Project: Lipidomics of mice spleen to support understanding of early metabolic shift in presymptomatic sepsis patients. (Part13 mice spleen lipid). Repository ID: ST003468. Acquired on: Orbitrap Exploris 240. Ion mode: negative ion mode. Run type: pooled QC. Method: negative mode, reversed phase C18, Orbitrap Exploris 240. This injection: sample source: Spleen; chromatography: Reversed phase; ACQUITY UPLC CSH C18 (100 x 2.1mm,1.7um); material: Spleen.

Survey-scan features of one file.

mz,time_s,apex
317.100,51,1.3e6
530.087,51,8.4e5
511.162,51,7.4e5
540.115,51,5.9e5
336.025,51,5.0e5
414.995,51,4.6e5
609.056,51,1.9e5
477.964,52,1.7e6
325.996,52,5.5e5
327.993,52,4.2e5
309.174,52,3.1e5
535.019,52,2.9e5
461.000,52,8.1e5
624.109,52,4.0e5
604.105,52,1.9e5
311.169,53,1.8e6
642.033,53,6.9e5
623.109,53,6.2e5
300.026,53,4.5e5
568.128,53,4.3e5
301.023,53,2.5e5
472.054,53,2.1e5
712.029,53,2.0e5
388.155,53,1.5e6
441.937,53,1.1e6
313.078,53,9.6e5
451.966,53,9.4e5
470.978,53,8.7e5
497.954,53,7.4e5
456.005,53,6.2e5
460.949,53,6.0e5
396.001,53,5.6e5
507.983,53,5.6e5
473.054,53,5.5e5
756.073,53,5.4e5
651.121,53,4.9e5
606.056,53,4.8e5
697.128,53,4.5e5
716.053,53,4.2e5
525.988,53,3.9e5
678.080,53,3.8e5
479.030,53,3.8e5
403.048,53,3.5e5
401.052,53,3.4e5
397.001,53,3.2e5
497.034,53,2.9e5
421.227,53,2.9e5
445.060,53,2.8e5
433.043,53,2.5e5
592.005,53,2.2e5
474.991,54,2.1e5
741.043,54,2.0e5
666.059,55,9.0e5
209.013,55,1.0e6
443.985,55,8.9e5
423.927,55,8.1e5
221.842,57,2.9e5
207.837,57,2.5e5
205.840,57,2.5e5
473.074,57,2.9e5
215.868,57,2.0e5
325.184,58,1.3e6
219.845,58,4.5e5
293.179,58,2.4e5
224.027,59,3.7e5
225.025,59,2.9e5
517.968,60,9.3e5
533.059,60,8.9e5
551.983,60,7.9e5
497.910,60,7.2e5
501.099,60,4.1e5
501.904,60,2.4e5
538.315,61,5.2e5
740.042,61,4.3e5
741.042,61,3.3e5
716.052,61,3.2e5
519.006,61,3.2e5
651.121,61,2.7e5
537.931,61,2.4e5
535.057,61,2.1e5
562.012,61,7.5e5
359.084,61,6.8e5
565.012,62,6.1e5
475.053,62,5.5e5
221.025,62,3.8e5
583.936,62,2.9e5
341.049,62,2.5e5
756.072,63,1.2e6
892.038,63,4.3e5
718.288,63,3.8e5
579.064,63,3.7e5
295.228,63,3.6e5
654.236,63,1.9e5
533.998,63,1.8e6
803.117,63,1.6e6
517.935,63,9.2e5
477.050,63,4.9e5
509.042,63,4.6e5
599.060,63,4.5e5
527.964,63,4.3e5
